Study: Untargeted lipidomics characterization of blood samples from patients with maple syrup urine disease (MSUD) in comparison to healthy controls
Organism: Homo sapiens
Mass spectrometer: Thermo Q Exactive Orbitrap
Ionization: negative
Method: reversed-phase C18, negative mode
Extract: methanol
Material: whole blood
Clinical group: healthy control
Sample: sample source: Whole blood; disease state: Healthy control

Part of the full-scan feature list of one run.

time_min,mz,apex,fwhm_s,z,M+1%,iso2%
4.03,536.407,3.8e4,41,-,-,-
4.03,399.117,2.3e4,8,-,-,-
4.03,197.118,2.1e4,5,-,-,-
4.03,199.006,2.0e4,4,-,-,-
4.04,134.893,2.3e5,23,-,-,-
4.04,236.078,1.8e5,78,-,-,-
4.04,159.975,1.1e5,70,-,-,-
4.04,323.169,9.2e4,63,-,-,-
4.04,136.890,7.5e4,22,-,-,-
4.04,156.980,5.2e4,42,-,-,-
4.04,295.137,4.3e4,58,-,-,-
4.04,614.564,3.9e4,21,-,-,-
4.04,759.499,3.2e4,31,-,-,-
4.04,555.221,2.3e4,11,-,-,-
4.04,200.858,2.2e4,3,-,-,-
4.04,303.145,2.2e4,9,-,-,-
4.04,201.927,2.1e4,43,-,-,-
4.04,557.334,2.0e4,3,-,-,-
4.04,627.521,2.0e4,3,-,-,-
4.04,723.519,2.0e4,4,-,-,-
4.04,270.168,2.0e4,37,-,-,-
4.04,515.390,1.9e4,9,-,-,-
4.04,255.215,1.8e4,6,-,-,-
4.05,365.266,1.7e5,66,-,-,-
4.05,403.264,9.3e4,74,-,-,-
4.05,328.184,5.3e4,61,-,-,-
4.05,311.150,4.4e4,64,-,-,-
4.05,795.552,3.0e4,5,-,-,-
4.05,339.183,2.0e4,5,-,-,-
4.05,539.326,1.9e4,3,-,-,-
4.05,673.482,1.8e4,4,-,-,-
4.06,426.368,2.9e4,45,-,-,-
4.06,392.309,3.4e4,49,-,-,-
4.07,295.207,4.1e4,23,-,-,-
4.07,359.057,3.3e4,47,-,-,-
4.07,954.862,2.8e4,7,-,-,-
4.07,310.178,2.4e4,5,-,-,-
4.07,367.232,2.3e4,42,-,-,-
4.07,695.414,2.2e4,5,-,-,-
4.08,211.946,3.6e4,45,-,-,-
4.08,623.574,2.9e4,48,-,-,-
4.08,700.481,2.9e4,45,-,-,-
4.08,642.575,2.5e4,20,-,-,-
4.08,239.159,2.3e4,9,-,-,-
4.08,275.150,2.0e4,4,-,-,-
4.09,313.175,1.1e5,61,-,-,-
4.09,461.333,4.5e4,50,-,-,-
4.09,549.423,3.6e4,28,-,-,-
4.09,136.057,2.9e4,48,-,-,-
4.09,389.182,2.6e4,44,-,-,-
4.09,339.179,2.4e4,39,-,-,-
4.09,411.166,2.3e4,9,-,-,-
4.09,423.421,2.3e4,17,-,-,-
4.09,813.543,2.1e4,7,-,-,-
4.09,259.155,1.8e4,15,-,-,-
4.09,327.191,1.3e5,61,-,-,-
4.09,337.206,4.5e4,61,-,-,-
4.09,341.174,3.6e4,26,-,-,-
4.09,717.614,3.4e4,29,-,-,-
4.09,667.516,2.9e4,43,-,-,-
4.09,300.153,1.8e4,6,-,-,-
4.10,312.299,3.0e4,16,-,-,-
4.11,651.143,2.6e4,9,-,-,-
4.12,586.532,5.4e4,22,-,-,-
4.12,864.576,2.7e4,7,-,-,-
4.12,765.527,2.7e4,13,-,-,-
4.12,202.029,2.0e4,3,-,-,-
4.12,429.286,1.9e4,11,-,-,-
4.12,379.253,1.9e4,3,-,-,-
4.13,859.693,3.2e4,13,-,-,-
4.13,445.241,2.2e4,8,-,-,-
4.13,709.430,2.0e4,8,-,-,-
4.14,536.381,4.4e4,38,-,-,-
4.14,330.292,4.3e4,45,-,-,-
4.14,500.978,2.3e4,7,-,-,-
4.14,310.178,2.3e4,7,-,-,-
4.14,468.289,2.2e4,12,-,-,-
4.14,204.000,1.8e4,6,-,-,-
4.15,665.356,3.8e4,50,-,-,-
4.15,534.355,2.0e4,17,-,-,-
4.15,131.070,1.9e4,4,-,-,-
4.16,519.390,3.1e4,46,-,-,-
4.16,311.184,2.7e4,26,-,-,-
4.16,283.280,2.5e4,8,-,-,-
4.16,341.223,1.9e4,9,-,-,-
4.17,428.874,2.0e4,8,-,-,-
4.17,411.094,3.4e4,42,-,-,-
4.17,953.858,2.5e4,8,-,-,-
4.17,729.626,2.4e4,18,-,-,-
4.17,439.125,2.2e4,16,-,-,-
4.17,199.006,2.1e4,37,-,-,-
4.17,877.685,2.1e4,10,-,-,-
4.17,178.977,2.0e4,10,-,-,-
4.17,651.142,1.9e4,4,-,-,-
4.17,324.172,1.9e4,8,-,-,-
4.18,585.529,1.1e5,28,-,-,-
4.18,681.532,2.7e4,39,-,-,-
4.18,653.500,2.1e4,6,-,-,-
4.18,197.081,2.0e4,5,-,-,-
4.18,197.118,2.0e4,5,-,-,-
